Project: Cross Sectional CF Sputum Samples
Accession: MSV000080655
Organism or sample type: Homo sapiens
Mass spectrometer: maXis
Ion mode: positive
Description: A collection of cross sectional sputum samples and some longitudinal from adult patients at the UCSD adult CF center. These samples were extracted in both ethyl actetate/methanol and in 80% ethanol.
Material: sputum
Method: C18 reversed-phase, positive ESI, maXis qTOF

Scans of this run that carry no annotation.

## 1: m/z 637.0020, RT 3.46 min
86.0611 (17), 120.0494 (61), 130.0404 (13), 136.0445 (11), 159.0634 (14), 159.0814 (12), 185.1430 (15), 213.1403 (18), 219.1293 (100), 220.1315 (12), 247.1251 (25), 277.1109 (11), 315.1690 (11), 361.1788 (13), 390.2259 (12), 426.2346 (13), 459.1726 (11), 476.2036 (11), 489.2415 (12), 517.2941 (13), 521.7546 (12), 564.2249 (11)

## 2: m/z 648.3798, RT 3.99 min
129.0740 (11), 147.0858 (12), 161.0510 (13), 227.0922 (15), 229.1332 (100), 230.1372 (22), 238.9547 (12), 287.1562 (15), 315.1526 (30), 319.0703 (13), 337.0924 (31), 344.1873 (11), 361.1770 (11), 398.2346 (14), 422.3239 (13), 429.2358 (13), 528.2908 (12), 529.3011 (13), 580.3401 (11), 584.3564 (13), 618.3159 (15), 624.3365 (14)

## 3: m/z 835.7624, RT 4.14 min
86.0606 (25), 129.0712 (15), 147.1581 (13), 203.0824 (100), 204.0967 (14), 225.1459 (12), 230.1271 (12), 277.1371 (13), 331.1901 (20), 371.2085 (15), 430.2506 (27), 439.0858 (11), 444.2706 (12), 456.7684 (18), 514.3203 (13), 558.3204 (13), 580.8103 (12), 625.2754 (11), 638.3870 (12), 644.3024 (15), 658.3555 (11), 799.4614 (32)

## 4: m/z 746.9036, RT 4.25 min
86.0709 (15), 113.0435 (17), 116.8919 (16), 129.0671 (15), 136.0434 (23), 165.0282 (14), 182.0565 (33), 184.0480 (100), 227.1547 (13), 229.1279 (14), 243.1152 (14), 258.1328 (21), 283.1144 (28), 284.1608 (15), 337.1019 (13), 364.1472 (13), 377.2997 (15), 406.1816 (14), 412.8542 (15), 505.9909 (14), 506.2960 (20), 605.5476 (24)

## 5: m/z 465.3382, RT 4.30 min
117.0339 (10), 124.9663 (13), 133.0874 (10), 158.9986 (13), 167.9409 (10), 175.1277 (12), 182.9299 (13), 184.0495 (100), 185.0550 (10), 185.0875 (9), 196.0708 (15), 207.0843 (10), 216.8851 (11), 244.9882 (9), 245.0504 (12), 245.2559 (15), 292.9413 (11), 302.1867 (9), 348.1709 (10), 389.0759 (11), 419.2612 (9), 459.2192 (9)

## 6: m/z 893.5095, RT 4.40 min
129.0719 (11), 212.0826 (11), 229.1373 (100), 342.2307 (16), 358.1915 (10), 419.2288 (16), 420.2138 (11), 497.7000 (13), 577.2142 (10), 583.3597 (10), 585.3171 (18), 623.3376 (13), 640.3710 (11), 641.3613 (11), 688.8731 (10), 699.7211 (11), 722.3816 (11), 737.5543 (11), 763.9267 (11), 792.9160 (10), 865.9861 (11), 868.5232 (10)

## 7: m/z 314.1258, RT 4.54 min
77.0017 (6), 79.0148 (5), 95.0481 (5), 105.0010 (11), 135.0258 (5), 138.0368 (5), 148.9848 (5), 149.0325 (12), 168.0826 (4), 171.0107 (5), 182.0730 (5), 184.0515 (4), 184.0885 (20), 185.0928 (4), 196.0958 (5), 207.0613 (5), 212.0863 (38), 256.1118 (4), 256.2455 (4), 268.0806 (100), 269.0834 (15), 286.0888 (8)

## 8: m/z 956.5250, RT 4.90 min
86.0579 (3), 104.0723 (18), 337.2696 (3), 478.2846 (8), 483.2404 (12), 542.3157 (100), 543.3184 (28), 544.3212 (8)

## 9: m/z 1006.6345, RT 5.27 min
104.0720 (11), 184.0490 (13), 339.2764 (9), 419.2425 (6), 480.3370 (8), 481.3135 (4), 482.3573 (6), 483.3550 (4), 484.3037 (4), 485.2608 (10), 504.3263 (6), 505.3441 (4), 506.2709 (6), 522.3500 (100), 523.3517 (47), 524.2921 (10), 524.3644 (10), 525.3628 (4), 529.2416 (7), 544.3334 (16), 568.2643 (5), 725.5519 (6)

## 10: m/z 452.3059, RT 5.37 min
82.9627 (7), 98.9483 (6), 112.0814 (7), 117.8655 (8), 120.0525 (7), 124.1605 (8), 133.0711 (6), 135.0557 (6), 141.9987 (6), 143.0313 (7), 154.9830 (15), 160.9927 (6), 181.0095 (7), 198.0269 (6), 280.2834 (100), 281.2862 (17), 282.2892 (10), 298.2951 (23), 299.2971 (15), 337.3060 (7), 342.2899 (7), 434.2899 (6)

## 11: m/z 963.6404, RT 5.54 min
184.0485 (4), 341.2929 (26), 342.2971 (6), 421.2626 (5), 464.3055 (19), 465.3069 (4), 482.3180 (100), 483.3205 (27), 484.3207 (6), 725.5489 (4)

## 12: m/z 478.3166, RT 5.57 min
94.0368 (7), 97.0634 (6), 98.9473 (6), 109.0685 (7), 116.9716 (6), 123.0884 (7), 129.0672 (6), 134.9750 (7), 153.0728 (7), 234.7872 (9), 239.7267 (6), 283.1500 (6), 307.2987 (7), 310.2948 (16), 327.2671 (6), 339.2774 (5), 341.2916 (100), 351.0964 (6), 378.3284 (6), 434.2605 (7), 449.2781 (6), 478.3130 (47)
